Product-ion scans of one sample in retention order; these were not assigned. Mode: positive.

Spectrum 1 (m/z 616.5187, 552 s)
m/z & rel. int. \\
248.241 & 16 \\
272.262 & 66 \\
273.263 & 17 \\
308.266 & 56 \\
326.276 & 100 \\
327.280 & 21 \\
344.285 & 64 \\
356.285 & 22 \\
362.294 & 17 \\
580.501 & 91 \\
581.507 & 27 \\
598.513 & 98 \\
599.511 & 38 \\
616.518 & 30 \\

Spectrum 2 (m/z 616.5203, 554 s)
m/z & rel. int. \\
248.239 & 20 \\
272.261 & 66 \\
273.264 & 17 \\
308.263 & 100 \\
309.258 & 25 \\
326.273 & 86 \\
327.278 & 23 \\
344.283 & 56 \\
356.282 & 23 \\
580.497 & 57 \\
581.508 & 30 \\
598.506 & 83 \\
599.513 & 56 \\
616.518 & 40 \\

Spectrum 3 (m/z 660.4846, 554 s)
m/z & rel. int. \\
308.263 & 8 \\
317.217 & 46 \\
318.220 & 8 \\
326.279 & 7 \\
370.231 & 11 \\
373.231 & 20 \\
374.245 & 9 \\
388.247 & 40 \\
389.262 & 7 \\
617.535 & 9 \\
642.482 & 10 \\
643.494 & 9 \\
657.498 & 22 \\
660.478 & 100 \\

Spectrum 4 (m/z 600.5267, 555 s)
m/z & rel. int. \\
272.266 & 4 \\
292.265 & 26 \\
293.272 & 8 \\
310.280 & 100 \\
311.283 & 22 \\
322.848 & 4 \\
328.280 & 7 \\
386.294 & 4 \\
564.502 & 33 \\
565.506 & 15 \\
566.503 & 4 \\
582.513 & 25 \\
583.521 & 9 \\
597.376 & 6 \\

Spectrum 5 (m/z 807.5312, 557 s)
m/z & rel. int. \\
198.978 & 4 \\
311.220 & 3 \\
319.226 & 20 \\
511.296 & 16 \\
512.297 & 8 \\
551.292 & 5 \\
631.492 & 4 \\
632.499 & 7 \\
638.504 & 7 \\
639.510 & 3 \\
791.541 & 5 \\
792.540 & 3 \\
805.528 & 11 \\
807.531 & 100 \\

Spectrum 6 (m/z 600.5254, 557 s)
m/z & rel. int. \\
257.200 & 12 \\
272.260 & 21 \\
292.269 & 13 \\
310.277 & 100 \\
311.290 & 16 \\
386.294 & 15 \\
541.458 & 12 \\
564.493 & 23 \\
565.502 & 18 \\
582.520 & 28 \\
583.520 & 22 \\
596.695 & 11 \\
597.598 & 11 \\
598.442 & 16 \\

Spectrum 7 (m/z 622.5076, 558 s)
m/z & rel. int. \\
227.929 & 13 \\
351.965 & 16 \\
373.973 & 13 \\
393.972 & 25 \\
413.984 & 16 \\
455.996 & 13 \\
458.004 & 13 \\
476.004 & 21 \\
477.993 & 23 \\
540.008 & 51 \\
558.024 & 23 \\
558.401 & 13 \\
619.468 & 15 \\
622.511 & 100 \\

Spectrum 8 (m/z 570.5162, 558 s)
m/z & rel. int. \\
256.268 & 6 \\
278.252 & 17 \\
279.248 & 5 \\
296.264 & 100 \\
297.265 & 18 \\
314.274 & 19 \\
315.276 & 4 \\
319.229 & 3 \\
534.491 & 34 \\
535.497 & 14 \\
552.504 & 32 \\
553.507 & 12 \\
570.513 & 4 \\

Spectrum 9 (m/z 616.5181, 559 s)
m/z & rel. int. \\
272.259 & 15 \\
278.250 & 15 \\
296.261 & 49 \\
297.260 & 17 \\
314.273 & 19 \\
358.234 & 56 \\
376.249 & 34 \\
534.492 & 29 \\
535.492 & 22 \\
552.505 & 32 \\
553.508 & 16 \\
570.511 & 23 \\
597.465 & 15 \\
614.477 & 100 \\

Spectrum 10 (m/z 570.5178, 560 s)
m/z & rel. int. \\
256.268 & 4 \\
278.252 & 23 \\
279.251 & 5 \\
296.265 & 100 \\
297.265 & 18 \\
314.274 & 18 \\
315.278 & 4 \\
332.285 & 3 \\
370.298 & 4 \\
534.494 & 34 \\
535.497 & 13 \\
552.505 & 36 \\
553.506 & 14 \\
570.512 & 5 \\

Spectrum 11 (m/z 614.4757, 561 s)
m/z & rel. int. \\
278.250 & 22 \\
296.264 & 70 \\
297.268 & 15 \\
301.219 & 28 \\
314.271 & 25 \\
318.244 & 20 \\
358.237 & 48 \\
376.255 & 18 \\
534.492 & 61 \\
535.503 & 16 \\
552.503 & 66 \\
553.508 & 17 \\
570.508 & 20 \\
614.479 & 100 \\

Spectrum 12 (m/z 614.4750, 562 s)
m/z & rel. int. \\
278.253 & 7 \\
283.263 & 9 \\
296.266 & 34 \\
301.215 & 11 \\
314.285 & 8 \\
358.239 & 28 \\
359.233 & 16 \\
376.255 & 23 \\
534.496 & 24 \\
552.509 & 23 \\
571.514 & 8 \\
596.466 & 8 \\
611.471 & 19 \\
614.477 & 100 \\

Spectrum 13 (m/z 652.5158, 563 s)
m/z & rel. int. \\
337.242 & 2 \\
354.274 & 2 \\
397.322 & 2 \\
399.278 & 2 \\
400.263 & 2 \\
488.212 & 2 \\
531.322 & 2 \\
592.499 & 3 \\
600.547 & 2 \\
634.502 & 2 \\
645.343 & 2 \\
649.492 & 4 \\
650.447 & 17 \\
652.520 & 100 \\

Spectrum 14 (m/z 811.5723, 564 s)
m/z & rel. int. \\
150.133 & 5 \\
465.399 & 5 \\
504.830 & 5 \\
511.303 & 6 \\
622.506 & 5 \\
665.531 & 5 \\
681.428 & 9 \\
682.521 & 9 \\
683.541 & 6 \\
791.560 & 5 \\
807.542 & 17 \\
808.535 & 13 \\
809.534 & 21 \\
811.567 & 100 \\

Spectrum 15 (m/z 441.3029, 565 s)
m/z & rel. int. \\
173.135 & 10 \\
253.147 & 11 \\
268.203 & 11 \\
305.161 & 6 \\
315.154 & 8 \\
338.754 & 10 \\
342.224 & 7 \\
391.259 & 7 \\
424.335 & 8 \\
438.492 & 21 \\
439.250 & 7 \\
439.381 & 95 \\
439.503 & 21 \\
441.301 & 100 \\

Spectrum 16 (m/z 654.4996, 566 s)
m/z & rel. int. \\
188.107 & 2 \\
191.100 & 4 \\
290.189 & 2 \\
366.271 & 2 \\
397.301 & 2 \\
527.289 & 2 \\
547.474 & 2 \\
577.604 & 3 \\
592.502 & 2 \\
594.470 & 2 \\
650.451 & 4 \\
651.461 & 5 \\
652.514 & 74 \\
654.498 & 100 \\

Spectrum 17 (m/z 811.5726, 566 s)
m/z & rel. int. \\
150.131 & 5 \\
198.987 & 4 \\
516.357 & 5 \\
530.147 & 4 \\
680.596 & 4 \\
682.522 & 12 \\
683.541 & 5 \\
687.966 & 4 \\
705.448 & 4 \\
807.538 & 4 \\
808.044 & 4 \\
808.551 & 14 \\
809.544 & 7 \\
811.571 & 100 \\

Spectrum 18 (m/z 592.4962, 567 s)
m/z & rel. int. \\
337.242 & 2 \\
392.285 & 4 \\
406.297 & 5 \\
572.475 & 8 \\
573.469 & 3 \\
574.484 & 4 \\
589.447 & 5 \\
590.480 & 65 \\
592.497 & 100 \\

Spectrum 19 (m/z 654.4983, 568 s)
m/z & rel. int. \\
177.091 & 5 \\
341.211 & 3 \\
382.251 & 5 \\
549.373 & 4 \\
551.374 & 5 \\
591.432 & 4 \\
636.290 & 3 \\
636.497 & 4 \\
637.454 & 3 \\
639.494 & 3 \\
650.477 & 3 \\
651.452 & 9 \\
652.513 & 71 \\
654.497 & 100 \\

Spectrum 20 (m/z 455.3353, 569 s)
m/z & rel. int. \\
164.105 & 55 \\
209.158 & 36 \\
265.173 & 68 \\
306.164 & 45 \\
315.163 & 53 \\
335.209 & 34 \\
380.366 & 38 \\
381.349 & 47 \\
394.405 & 40 \\
413.260 & 45 \\
438.369 & 43 \\
439.384 & 49 \\
451.505 & 45 \\
453.331 & 100 \\

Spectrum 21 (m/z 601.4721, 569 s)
m/z & rel. int. \\
177.092 & 45 \\
193.123 & 42 \\
223.134 & 8 \\
295.192 & 53 \\
296.191 & 9 \\
311.224 & 8 \\
337.238 & 85 \\
338.242 & 15 \\
367.251 & 11 \\
409.301 & 7 \\
455.339 & 100 \\
456.341 & 28 \\
497.386 & 11 \\
498.385 & 7 \\

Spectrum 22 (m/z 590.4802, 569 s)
m/z & rel. int. \\
73.085 & 2 \\
311.285 & 4 \\
312.283 & 3 \\
364.911 & 3 \\
406.295 & 13 \\
568.512 & 4 \\
572.462 & 12 \\
573.479 & 6 \\
574.472 & 4 \\
575.507 & 3 \\
587.464 & 5 \\
587.483 & 6 \\
588.467 & 13 \\
590.479 & 100 \\

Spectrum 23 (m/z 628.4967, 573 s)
m/z & rel. int. \\
177.098 & 17 \\
193.125 & 12 \\
295.191 & 11 \\
301.217 & 22 \\
310.278 & 21 \\
311.278 & 10 \\
372.256 & 39 \\
373.261 & 15 \\
390.269 & 16 \\
548.498 & 12 \\
610.475 & 9 \\
611.501 & 15 \\
625.481 & 19 \\
628.495 & 100 \\

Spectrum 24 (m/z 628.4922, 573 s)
m/z & rel. int. \\
289.176 & 10 \\
301.219 & 14 \\
310.281 & 32 \\
372.254 & 67 \\
390.261 & 12 \\
470.239 & 8 \\
566.513 & 12 \\
584.523 & 16 \\
608.100 & 10 \\
610.481 & 10 \\
624.517 & 10 \\
625.482 & 36 \\
626.468 & 34 \\
628.497 & 100 \\

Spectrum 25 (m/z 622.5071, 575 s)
m/z & rel. int. \\
229.932 & 5 \\
246.918 & 4 \\
322.230 & 4 \\
331.964 & 5 \\
393.962 & 4 \\
478.003 & 5 \\
540.011 & 8 \\
558.004 & 4 \\
559.245 & 4 \\
574.491 & 9 \\
604.476 & 5 \\
619.451 & 4 \\
620.496 & 20 \\
622.505 & 100 \\

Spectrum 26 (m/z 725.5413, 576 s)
m/z & rel. int. \\
449.300 & 7 \\
467.306 & 11 \\
483.295 & 5 \\
620.489 & 11 \\
621.472 & 6 \\
629.747 & 5 \\
638.505 & 6 \\
685.442 & 28 \\
686.438 & 13 \\
710.638 & 5 \\
721.487 & 6 \\
723.222 & 5 \\
723.553 & 12 \\
725.539 & 100 \\

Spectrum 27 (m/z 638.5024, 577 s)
m/z & rel. int. \\
260.204 & 5 \\
355.211 & 5 \\
356.247 & 12 \\
362.165 & 5 \\
368.292 & 6 \\
384.655 & 6 \\
544.376 & 7 \\
549.534 & 6 \\
591.335 & 6 \\
634.502 & 8 \\
635.498 & 7 \\
636.396 & 5 \\
636.526 & 86 \\
638.505 & 100 \\

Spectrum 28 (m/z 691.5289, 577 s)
m/z & rel. int. \\
228.099 & 15 \\
343.227 & 16 \\
367.241 & 17 \\
372.254 & 16 \\
404.316 & 15 \\
414.363 & 18 \\
419.289 & 31 \\
433.308 & 33 \\
628.483 & 15 \\
677.622 & 16 \\
687.522 & 19 \\
688.970 & 15 \\
689.532 & 32 \\
691.533 & 100 \\

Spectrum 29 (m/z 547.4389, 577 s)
m/z & rel. int. \\
246.187 & 23 \\
277.224 & 15 \\
291.201 & 19 \\
298.373 & 15 \\
322.263 & 20 \\
337.125 & 15 \\
359.767 & 23 \\
365.228 & 18 \\
415.128 & 16 \\
473.327 & 17 \\
494.018 & 15 \\
544.466 & 15 \\
545.406 & 78 \\
547.444 & 100 \\

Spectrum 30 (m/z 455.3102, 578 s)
m/z & rel. int. \\
226.177 & 11 \\
244.251 & 9 \\
252.944 & 8 \\
292.043 & 10 \\
308.298 & 10 \\
315.161 & 10 \\
316.160 & 12 \\
332.181 & 16 \\
357.268 & 8 \\
406.331 & 8 \\
413.273 & 11 \\
414.272 & 8 \\
453.391 & 100 \\
455.305 & 25 \\

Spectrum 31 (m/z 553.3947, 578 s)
m/z & rel. int. \\
263.204 & 11 \\
312.170 & 4 \\
313.184 & 88 \\
314.187 & 12 \\
315.186 & 7 \\
550.638 & 10 \\
551.374 & 4 \\
551.648 & 6 \\
553.394 & 100 \\

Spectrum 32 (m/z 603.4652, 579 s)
m/z & rel. int. \\
172.121 & 5 \\
257.251 & 4 \\
291.200 & 17 \\
319.216 & 5 \\
328.277 & 7 \\
347.216 & 7 \\
351.305 & 5 \\
375.257 & 6 \\
568.570 & 4 \\
588.479 & 4 \\
600.507 & 5 \\
600.902 & 5 \\
601.483 & 22 \\
603.465 & 100 \\

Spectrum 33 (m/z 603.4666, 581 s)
m/z & rel. int. \\
284.233 & 12 \\
291.197 & 23 \\
319.216 & 5 \\
342.311 & 7 \\
345.214 & 5 \\
348.236 & 4 \\
360.254 & 6 \\
402.945 & 5 \\
406.292 & 8 \\
548.489 & 5 \\
586.477 & 4 \\
601.172 & 6 \\
601.480 & 18 \\
603.470 & 100 \\

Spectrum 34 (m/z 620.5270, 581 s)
m/z & rel. int. \\
223.835 & 3 \\
311.958 & 2 \\
361.202 & 3 \\
393.967 & 3 \\
415.360 & 5 \\
477.998 & 3 \\
512.508 & 2 \\
540.016 & 5 \\
557.453 & 3 \\
572.413 & 2 \\
584.503 & 2 \\
617.488 & 6 \\
618.482 & 5 \\
620.527 & 100 \\

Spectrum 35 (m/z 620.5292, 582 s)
m/z & rel. int. \\
193.123 & 4 \\
280.321 & 5 \\
331.952 & 5 \\
364.668 & 4 \\
370.179 & 4 \\
413.977 & 4 \\
475.992 & 4 \\
477.980 & 7 \\
540.009 & 16 \\
553.381 & 5 \\
617.478 & 4 \\
618.473 & 12 \\
618.734 & 4 \\
620.526 & 100 \\

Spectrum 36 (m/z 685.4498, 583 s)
m/z & rel. int. \\
166.054 & 8 \\
251.022 & 7 \\
287.215 & 6 \\
386.269 & 6 \\
407.205 & 9 \\
416.311 & 11 \\
621.538 & 8 \\
646.380 & 6 \\
655.464 & 8 \\
664.524 & 7 \\
669.087 & 8 \\
682.532 & 100 \\
683.529 & 62 \\
685.456 & 41 \\

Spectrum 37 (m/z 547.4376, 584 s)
m/z & rel. int. \\
285.123 & 1 \\
289.174 & 2 \\
291.198 & 20 \\
292.203 & 7 \\
299.343 & 1 \\
457.362 & 3 \\
458.836 & 2 \\
482.734 & 2 \\
485.834 & 1 \\
489.382 & 2 \\
544.019 & 1 \\
544.443 & 2 \\
545.409 & 3 \\
547.440 & 100 \\

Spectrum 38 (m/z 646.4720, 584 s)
m/z & rel. int. \\
317.209 & 16 \\
335.230 & 26 \\
344.255 & 52 \\
345.243 & 12 \\
384.258 & 59 \\
402.260 & 70 \\
403.262 & 41 \\
404.277 & 17 \\
426.263 & 45 \\
444.266 & 15 \\
611.462 & 15 \\
643.495 & 100 \\
644.505 & 81 \\
646.479 & 31 \\

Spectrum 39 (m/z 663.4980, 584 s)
m/z & rel. int. \\
260.163 & 10 \\
276.179 & 11 \\
279.223 & 10 \\
384.255 & 13 \\
404.273 & 22 \\
421.266 & 11 \\
427.269 & 10 \\
435.291 & 10 \\
576.465 & 27 \\
618.392 & 14 \\
623.284 & 12 \\
660.493 & 14 \\
661.506 & 30 \\
663.496 & 100 \\

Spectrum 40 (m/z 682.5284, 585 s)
m/z & rel. int. \\
199.077 & 3 \\
299.199 & 3 \\
301.176 & 6 \\
325.204 & 4 \\
413.254 & 4 \\
540.442 & 3 \\
653.465 & 3 \\
655.471 & 4 \\
661.196 & 3 \\
671.711 & 3 \\
677.755 & 4 \\
679.497 & 5 \\
680.526 & 5 \\
682.526 & 100 \\

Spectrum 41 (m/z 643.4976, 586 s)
m/z & rel. int. \\
319.228 & 7 \\
335.219 & 7 \\
337.137 & 6 \\
344.259 & 9 \\
349.212 & 8 \\
372.272 & 8 \\
390.277 & 7 \\
402.264 & 14 \\
508.317 & 7 \\
631.299 & 7 \\
639.476 & 8 \\
640.497 & 7 \\
641.518 & 20 \\
643.499 & 100 \\

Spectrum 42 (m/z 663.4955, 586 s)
m/z & rel. int. \\
325.235 & 16 \\
326.248 & 6 \\
367.265 & 8 \\
384.261 & 9 \\
402.267 & 14 \\
404.277 & 7 \\
419.292 & 17 \\
421.280 & 8 \\
442.248 & 9 \\
445.316 & 7 \\
643.518 & 10 \\
660.495 & 7 \\
661.519 & 100 \\
663.502 & 45 \\

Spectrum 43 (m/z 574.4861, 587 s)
m/z & rel. int. \\
236.140 & 1 \\
249.127 & 1 \\
256.270 & 1 \\
298.285 & 1 \\
317.215 & 2 \\
319.230 & 3 \\
320.269 & 2 \\
474.270 & 1 \\
517.672 & 1 \\
549.176 & 2 \\
556.500 & 1 \\
571.469 & 3 \\
572.473 & 20 \\
574.484 & 100 \\

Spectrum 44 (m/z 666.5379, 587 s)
m/z & rel. int. \\
253.137 & 4 \\
266.192 & 4 \\
313.175 & 3 \\
320.950 & 4 \\
334.252 & 4 \\
354.226 & 4 \\
421.274 & 4 \\
453.295 & 4 \\
467.975 & 4 \\
574.788 & 4 \\
645.505 & 5 \\
663.505 & 33 \\
664.488 & 34 \\
666.536 & 100 \\

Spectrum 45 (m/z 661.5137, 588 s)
m/z & rel. int. \\
324.201 & 10 \\
334.241 & 12 \\
345.256 & 11 \\
402.265 & 20 \\
407.264 & 8 \\
421.278 & 10 \\
426.270 & 15 \\
492.560 & 8 \\
580.486 & 9 \\
642.477 & 12 \\
644.506 & 12 \\
658.541 & 10 \\
659.493 & 16 \\
661.517 & 100 \\

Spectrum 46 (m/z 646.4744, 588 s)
m/z & rel. int. \\
300.303 & 24 \\
344.260 & 39 \\
384.261 & 30 \\
398.269 & 27 \\
402.263 & 98 \\
403.270 & 32 \\
426.269 & 75 \\
443.388 & 30 \\
574.491 & 55 \\
575.506 & 68 \\
576.500 & 48 \\
592.441 & 26 \\
643.510 & 100 \\
644.506 & 54 \\

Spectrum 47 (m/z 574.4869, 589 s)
m/z & rel. int. \\
149.104 & 1 \\
297.218 & 1 \\
318.238 & 2 \\
319.227 & 4 \\
416.350 & 1 \\
433.989 & 2 \\
459.416 & 1 \\
523.607 & 1 \\
526.089 & 1 \\
540.990 & 1 \\
556.472 & 3 \\
571.508 & 4 \\
572.469 & 23 \\
574.486 & 100 \\

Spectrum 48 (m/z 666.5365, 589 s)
m/z & rel. int. \\
315.197 & 10 \\
335.227 & 10 \\
336.260 & 10 \\
355.235 & 10 \\
372.205 & 10 \\
425.373 & 10 \\
435.287 & 12 \\
576.471 & 16 \\
625.355 & 10 \\
657.529 & 12 \\
659.492 & 10 \\
663.493 & 64 \\
664.487 & 30 \\
666.535 & 100 \\

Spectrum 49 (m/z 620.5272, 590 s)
m/z & rel. int. \\
207.107 & 5 \\
287.950 & 5 \\
291.019 & 5 \\
305.218 & 9 \\
413.986 & 7 \\
457.553 & 6 \\
467.409 & 5 \\
478.003 & 6 \\
540.015 & 11 \\
551.000 & 5 \\
558.023 & 5 \\
617.481 & 54 \\
618.487 & 31 \\
620.531 & 100 \\

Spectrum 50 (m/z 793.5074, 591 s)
m/z & rel. int. \\
198.976 & 30 \\
260.132 & 11 \\
324.201 & 9 \\
537.268 & 14 \\
583.394 & 8 \\
649.495 & 9 \\
705.526 & 11 \\
751.622 & 9 \\
789.519 & 11 \\
789.635 & 13 \\
790.209 & 9 \\
790.555 & 16 \\
791.579 & 18 \\
793.512 & 100 \\

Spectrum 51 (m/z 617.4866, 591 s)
m/z & rel. int. \\
305.217 & 22 \\
306.253 & 12 \\
338.227 & 9 \\
339.259 & 9 \\
358.257 & 11 \\
362.250 & 10 \\
402.268 & 10 \\
453.295 & 10 \\
456.776 & 11 \\
540.427 & 12 \\
583.486 & 14 \\
614.493 & 26 \\
615.534 & 12 \\
617.481 & 100 \\

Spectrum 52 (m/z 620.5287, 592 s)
m/z & rel. int. \\
319.233 & 1 \\
332.972 & 1 \\
338.247 & 2 \\
477.988 & 1 \\
488.437 & 1 \\
514.993 & 1 \\
540.005 & 2 \\
558.011 & 1 \\
561.282 & 1 \\
602.514 & 1 \\
603.530 & 1 \\
617.484 & 5 \\
618.491 & 4 \\
620.530 & 100 \\

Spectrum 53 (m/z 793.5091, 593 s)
m/z & rel. int. \\
198.977 & 68 \\
314.214 & 16 \\
369.321 & 14 \\
451.302 & 13 \\
478.263 & 13 \\
499.246 & 13 \\
511.237 & 13 \\
629.482 & 14 \\
660.147 & 16 \\
747.506 & 17 \\
790.577 & 15 \\
791.556 & 33 \\
791.921 & 17 \\
793.515 & 100 \\

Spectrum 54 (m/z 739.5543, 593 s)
m/z & rel. int. \\
366.155 & 11 \\
486.382 & 12 \\
495.351 & 13 \\
616.488 & 15 \\
634.507 & 11 \\
641.495 & 14 \\
642.900 & 13 \\
652.510 & 14 \\
653.498 & 11 \\
666.402 & 13 \\
714.467 & 14 \\
728.490 & 12 \\
737.494 & 15 \\
739.557 & 100 \\

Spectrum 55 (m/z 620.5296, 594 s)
m/z & rel. int. \\
277.776 & 1 \\
288.935 & 1 \\
361.235 & 1 \\
369.713 & 1 \\
455.973 & 1 \\
475.993 & 1 \\
477.988 & 2 \\
540.009 & 1 \\
602.508 & 1 \\
603.538 & 1 \\
616.500 & 1 \\
617.484 & 3 \\
618.521 & 1 \\
620.530 & 100 \\

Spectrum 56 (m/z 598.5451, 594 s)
m/z & rel. int. \\
228.157 & 8 \\
278.249 & 24 \\
279.259 & 12 \\
284.308 & 8 \\
296.266 & 100 \\
297.263 & 21 \\
314.270 & 9 \\
316.285 & 9 \\
562.525 & 26 \\
563.532 & 12 \\
564.544 & 10 \\
580.534 & 49 \\
581.532 & 16 \\
582.547 & 10 \\

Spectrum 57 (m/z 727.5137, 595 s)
m/z & rel. int. \\
187.059 & 17 \\
235.142 & 19 \\
358.239 & 43 \\
378.231 & 17 \\
384.260 & 30 \\
426.265 & 38 \\
621.450 & 18 \\
624.497 & 18 \\
642.508 & 99 \\
643.511 & 52 \\
661.507 & 22 \\
685.448 & 100 \\
686.445 & 67 \\
725.543 & 79 \\

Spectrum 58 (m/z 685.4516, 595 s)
m/z & rel. int. \\
284.166 & 16 \\
299.674 & 12 \\
300.303 & 15 \\
304.237 & 12 \\
333.251 & 14 \\
395.203 & 21 \\
433.299 & 17 \\
555.438 & 13 \\
573.414 & 12 \\
665.563 & 17 \\
682.349 & 12 \\
682.536 & 25 \\
683.535 & 64 \\
685.451 & 100 \\

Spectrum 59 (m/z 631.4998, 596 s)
m/z & rel. int. \\
174.117 & 8 \\
270.295 & 7 \\
292.173 & 9 \\
310.204 & 9 \\
319.226 & 16 \\
321.236 & 8 \\
323.341 & 8 \\
375.261 & 9 \\
422.093 & 10 \\
429.268 & 9 \\
585.509 & 13 \\
628.494 & 19 \\
629.528 & 21 \\
631.497 & 100 \\

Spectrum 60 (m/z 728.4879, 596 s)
m/z & rel. int. \\
208.145 & 16 \\
358.238 & 26 \\
402.268 & 18 \\
594.501 & 15 \\
642.518 & 53 \\
643.499 & 28 \\
644.498 & 15 \\
660.493 & 30 \\
685.441 & 100 \\
686.448 & 53 \\
687.451 & 28 \\
725.543 & 38 \\
726.517 & 29 \\
726.694 & 14 \\

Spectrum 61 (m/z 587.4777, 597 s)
m/z & rel. int. \\
233.152 & 11 \\
283.270 & 11 \\
284.284 & 13 \\
291.191 & 24 \\
292.195 & 13 \\
294.225 & 11 \\
305.159 & 10 \\
319.262 & 11 \\
350.290 & 10 \\
467.409 & 10 \\
548.509 & 10 \\
584.487 & 26 \\
585.496 & 31 \\
587.474 & 100 \\

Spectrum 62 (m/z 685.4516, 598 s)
m/z & rel. int. \\
291.187 & 9 \\
359.211 & 10 \\
402.242 & 9 \\
432.317 & 10 \\
433.298 & 14 \\
501.384 & 11 \\
504.329 & 10 \\
665.481 & 10 \\
668.427 & 10 \\
681.576 & 12 \\
682.093 & 12 \\
682.528 & 28 \\
682.759 & 10 \\
685.445 & 100 \\

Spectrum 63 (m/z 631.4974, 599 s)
m/z & rel. int. \\
264.292 & 2 \\
313.288 & 2 \\
319.226 & 11 \\
320.232 & 4 \\
374.255 & 2 \\
375.252 & 2 \\
568.519 & 2 \\
570.502 & 1 \\
597.458 & 2 \\
606.545 & 2 \\
615.495 & 2 \\
628.515 & 2 \\
629.524 & 3 \\
631.495 & 100 \\

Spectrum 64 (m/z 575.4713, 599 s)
m/z & rel. int. \\
189.157 & 2 \\
305.217 & 2 \\
319.226 & 24 \\
320.230 & 5 \\
338.273 & 2 \\
345.250 & 1 \\
447.343 & 1 \\
529.370 & 2 \\
546.475 & 2 \\
558.437 & 2 \\
571.501 & 3 \\
572.505 & 2 \\
573.467 & 3 \\
575.470 & 100 \\

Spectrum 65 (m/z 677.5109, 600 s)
m/z & rel. int. \\
345.238 & 7 \\
385.243 & 5 \\
402.263 & 15 \\
421.276 & 18 \\
426.259 & 13 \\
435.287 & 12 \\
590.480 & 13 \\
591.488 & 14 \\
615.518 & 5 \\
616.528 & 8 \\
621.460 & 7 \\
674.514 & 9 \\
675.519 & 15 \\
677.513 & 100 \\

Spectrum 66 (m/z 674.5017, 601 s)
m/z & rel. int. \\
344.261 & 45 \\
384.251 & 100 \\
402.251 & 94 \\
426.264 & 48 \\
461.009 & 49 \\
504.315 & 51 \\
515.253 & 38 \\
540.205 & 55 \\
590.489 & 94 \\
615.511 & 55 \\
657.509 & 48 \\
659.484 & 43 \\
671.553 & 68 \\
672.540 & 57 \\

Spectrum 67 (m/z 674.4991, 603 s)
m/z & rel. int. \\
265.180 & 49 \\
337.244 & 92 \\
344.260 & 55 \\
366.216 & 60 \\
371.222 & 38 \\
384.258 & 65 \\
402.259 & 82 \\
419.302 & 55 \\
420.294 & 50 \\
426.275 & 100 \\
433.311 & 53 \\
632.501 & 52 \\
639.484 & 41 \\
672.543 & 83 \\

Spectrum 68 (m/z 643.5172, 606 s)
m/z & rel. int. \\
177.092 & 28 \\
179.108 & 5 \\
193.124 & 23 \\
194.131 & 5 \\
209.151 & 5 \\
265.180 & 6 \\
337.239 & 100 \\
338.245 & 18 \\
339.247 & 5 \\
353.269 & 14 \\
409.289 & 8 \\
497.386 & 68 \\
498.384 & 30 \\
499.391 & 5 \\

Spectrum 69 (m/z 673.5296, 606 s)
m/z & rel. int. \\
177.091 & 30 \\
193.125 & 24 \\
265.188 & 47 \\
281.220 & 11 \\
337.240 & 100 \\
338.236 & 15 \\
344.256 & 12 \\
353.265 & 15 \\
402.261 & 27 \\
425.329 & 39 \\
427.267 & 12 \\
497.388 & 41 \\
498.383 & 12 \\
638.484 & 13 \\

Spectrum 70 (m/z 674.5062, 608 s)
m/z & rel. int. \\
193.125 & 49 \\
265.177 & 38 \\
337.238 & 100 \\
373.300 & 29 \\
384.246 & 47 \\
402.263 & 83 \\
403.269 & 46 \\
425.328 & 40 \\
426.269 & 42 \\
427.266 & 41 \\
638.475 & 28 \\
656.475 & 26 \\
657.495 & 26 \\
674.500 & 77 \\

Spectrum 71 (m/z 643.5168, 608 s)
m/z & rel. int. \\
177.094 & 20 \\
179.107 & 9 \\
193.125 & 27 \\
194.125 & 10 \\
303.199 & 8 \\
323.227 & 7 \\
337.240 & 82 \\
338.246 & 23 \\
353.272 & 10 \\
402.252 & 9 \\
409.311 & 18 \\
497.389 & 100 \\
498.387 & 30 \\
641.534 & 9 \\

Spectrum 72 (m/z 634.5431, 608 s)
m/z & rel. int. \\
243.166 & 4 \\
251.911 & 5 \\
296.120 & 4 \\
314.168 & 5 \\
319.228 & 18 \\
354.334 & 4 \\
398.253 & 8 \\
563.368 & 4 \\
594.353 & 12 \\
614.477 & 10 \\
617.553 & 4 \\
631.499 & 37 \\
632.501 & 22 \\
634.542 & 100 \\

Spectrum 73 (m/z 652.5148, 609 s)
m/z & rel. int. \\
287.139 & 12 \\
296.339 & 10 \\
324.247 & 9 \\
345.214 & 9 \\
348.265 & 12 \\
365.289 & 10 \\
370.271 & 14 \\
371.263 & 20 \\
471.138 & 10 \\
585.469 & 11 \\
605.478 & 10 \\
649.918 & 10 \\
650.456 & 92 \\
652.517 & 100 \\

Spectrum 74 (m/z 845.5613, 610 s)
m/z & rel. int. \\
449.243 & 20 \\
477.264 & 20 \\
523.272 & 33 \\
539.263 & 23 \\
549.261 & 63 \\
566.269 & 20 \\
567.266 & 73 \\
777.557 & 93 \\
778.565 & 34 \\
820.869 & 19 \\
827.574 & 29 \\
828.539 & 20 \\
843.561 & 23 \\
845.570 & 100 \\

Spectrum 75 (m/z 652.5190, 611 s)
m/z & rel. int. \\
221.115 & 8 \\
228.147 & 10 \\
348.253 & 11 \\
353.255 & 10 \\
362.262 & 8 \\
368.219 & 9 \\
438.186 & 8 \\
453.173 & 8 \\
459.314 & 8 \\
570.517 & 9 \\
613.535 & 11 \\
634.507 & 14 \\
650.443 & 54 \\
652.515 & 100 \\

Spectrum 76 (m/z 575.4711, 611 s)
m/z & rel. int. \\
213.113 & 22 \\
241.172 & 17 \\
291.202 & 26 \\
305.209 & 31 \\
353.219 & 17 \\
371.234 & 26 \\
418.264 & 15 \\
449.368 & 20 \\
515.354 & 16 \\
531.396 & 19 \\
557.375 & 17 \\
572.450 & 15 \\
573.438 & 49 \\
575.471 & 100 \\

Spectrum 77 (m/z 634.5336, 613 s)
m/z & rel. int. \\
321.167 & 14 \\
341.364 & 13 \\
347.219 & 13 \\
353.226 & 11 \\
365.143 & 12 \\
389.295 & 13 \\
450.950 & 12 \\
487.381 & 15 \\
599.470 & 11 \\
628.771 & 18 \\
630.435 & 13 \\
631.491 & 43 \\
632.493 & 32 \\
634.532 & 100 \\

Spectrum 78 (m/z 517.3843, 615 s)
m/z & rel. int. \\
151.135 & 26 \\
279.148 & 29 \\
303.149 & 25 \\
311.238 & 20 \\
327.250 & 17 \\
416.272 & 17 \\
429.366 & 58 \\
431.390 & 29 \\
443.281 & 20 \\
469.258 & 19 \\
473.354 & 36 \\
500.429 & 26 \\
514.400 & 16 \\
515.372 & 100 \\

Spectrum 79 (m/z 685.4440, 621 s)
m/z & rel. int. \\
301.298 & 1 \\
344.256 & 1 \\
345.238 & 2 \\
371.689 & 1 \\
567.096 & 1 \\
574.589 & 1 \\
614.463 & 1 \\
617.378 & 1 \\
618.345 & 1 \\
620.453 & 1 \\
641.608 & 1 \\
682.027 & 1 \\
683.582 & 1 \\
685.441 & 100 \\

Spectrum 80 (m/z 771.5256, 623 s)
m/z & rel. int. \\
186.136 & 11 \\
195.007 & 86 \\
265.267 & 12 \\
536.020 & 12 \\
577.530 & 33 \\
578.524 & 18 \\
600.522 & 18 \\
699.973 & 11 \\
767.554 & 14 \\
767.725 & 15 \\
768.754 & 11 \\
769.360 & 12 \\
769.594 & 11 \\
771.525 & 100 \\

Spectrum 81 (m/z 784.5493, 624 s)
m/z & rel. int. \\
345.262 & 26 \\
402.268 & 30 \\
536.330 & 25 \\
568.053 & 24 \\
644.458 & 31 \\
653.498 & 26 \\
674.562 & 24 \\
675.501 & 27 \\
781.123 & 26 \\
781.572 & 36 \\
781.736 & 67 \\
782.568 & 28 \\
782.939 & 27 \\
784.542 & 100 \\

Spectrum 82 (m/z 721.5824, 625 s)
m/z & rel. int. \\
218.093 & 16 \\
347.314 & 14 \\
371.210 & 15 \\
379.174 & 14 \\
397.276 & 82 \\
451.234 & 16 \\
628.531 & 19 \\
650.455 & 22 \\
663.476 & 14 \\
685.093 & 16 \\
685.450 & 67 \\
701.745 & 16 \\
719.577 & 18 \\
721.578 & 100 \\

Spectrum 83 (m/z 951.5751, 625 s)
m/z & rel. int. \\
515.265 & 19 \\
573.017 & 23 \\
639.254 & 20 \\
641.242 & 24 \\
674.313 & 18 \\
695.333 & 16 \\
789.308 & 18 \\
832.066 & 16 \\
889.531 & 18 \\
920.191 & 16 \\
940.470 & 18 \\
949.578 & 17 \\
949.850 & 16 \\
951.579 & 100 \\

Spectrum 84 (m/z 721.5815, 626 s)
m/z & rel. int. \\
314.259 & 18 \\
344.173 & 26 \\
397.280 & 83 \\
398.275 & 22 \\
495.251 & 21 \\
615.922 & 22 \\
650.437 & 27 \\
651.439 & 22 \\
685.023 & 25 \\
685.448 & 92 \\
686.450 & 28 \\
700.529 & 19 \\
719.092 & 21 \\
721.581 & 100 \\

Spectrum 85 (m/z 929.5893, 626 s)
m/z & rel. int. \\
361.086 & 12 \\
511.290 & 21 \\
533.131 & 8 \\
647.357 & 8 \\
649.024 & 8 \\
674.345 & 8 \\
767.538 & 39 \\
768.537 & 25 \\
793.522 & 12 \\
805.364 & 8 \\
810.546 & 10 \\
813.561 & 8 \\
885.107 & 9 \\
929.597 & 100 \\

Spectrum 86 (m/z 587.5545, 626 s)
m/z & rel. int. \\
204.091 & 5 \\
217.115 & 6 \\
283.278 & 8 \\
413.286 & 6 \\
429.348 & 6 \\
446.346 & 5 \\
455.319 & 5 \\
502.413 & 8 \\
543.371 & 5 \\
545.373 & 5 \\
573.459 & 7 \\
582.163 & 5 \\
585.474 & 12 \\
587.554 & 100 \\

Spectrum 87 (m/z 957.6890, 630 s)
m/z & rel. int. \\
207.098 & 36 \\
269.195 & 25 \\
295.194 & 32 \\
296.196 & 34 \\
337.238 & 48 \\
367.256 & 28 \\
371.239 & 26 \\
413.290 & 100 \\
443.321 & 23 \\
455.347 & 31 \\
456.357 & 23 \\
762.867 & 23 \\
871.128 & 20 \\
955.004 & 20 \\

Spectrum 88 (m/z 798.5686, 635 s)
m/z & rel. int. \\
136.115 & 100 \\
137.116 & 25 \\
195.015 & 21 \\
295.134 & 24 \\
468.140 & 21 \\
660.458 & 28 \\
669.268 & 21 \\
686.458 & 29 \\
695.763 & 24 \\
764.699 & 21 \\
793.511 & 31 \\
794.514 & 56 \\
795.490 & 77 \\
796.509 & 24 \\

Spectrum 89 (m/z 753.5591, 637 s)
m/z & rel. int. \\
223.025 & 10 \\
338.156 & 11 \\
372.119 & 10 \\
384.292 & 10 \\
406.318 & 12 \\
457.348 & 12 \\
498.221 & 13 \\
521.232 & 11 \\
607.377 & 10 \\
650.431 & 10 \\
663.459 & 16 \\
749.928 & 22 \\
751.539 & 13 \\
753.566 & 100 \\

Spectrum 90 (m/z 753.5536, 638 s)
m/z & rel. int. \\
353.267 & 9 \\
457.239 & 8 \\
497.310 & 7 \\
581.440 & 7 \\
625.275 & 8 \\
644.544 & 9 \\
676.428 & 15 \\
685.466 & 9 \\
688.501 & 9 \\
712.390 & 7 \\
721.470 & 11 \\
750.854 & 10 \\
751.972 & 7 \\
753.555 & 100 \\

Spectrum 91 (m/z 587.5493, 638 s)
m/z & rel. int. \\
188.115 & 7 \\
221.134 & 11 \\
277.097 & 7 \\
282.192 & 9 \\
310.339 & 11 \\
337.137 & 9 \\
419.308 & 8 \\
438.422 & 8 \\
531.366 & 10 \\
566.504 & 7 \\
584.333 & 12 \\
584.665 & 9 \\
585.467 & 23 \\
587.553 & 100 \\

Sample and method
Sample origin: Cyanobacteria
Mass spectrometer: microTOF LC
Preparation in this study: Crude extracts and 75% and 100% MeOH fractions after C8 chromatography; analysed by LC-MS on a microTOF LC instrument.
Setting: freshwater
Material: culture extract
Method: microTOF LC
Project: Freshwater Cyanobacteria Crudes and Fractions University of Hawaii at Manoa
Keywords: Freshwater Cyanobacteria
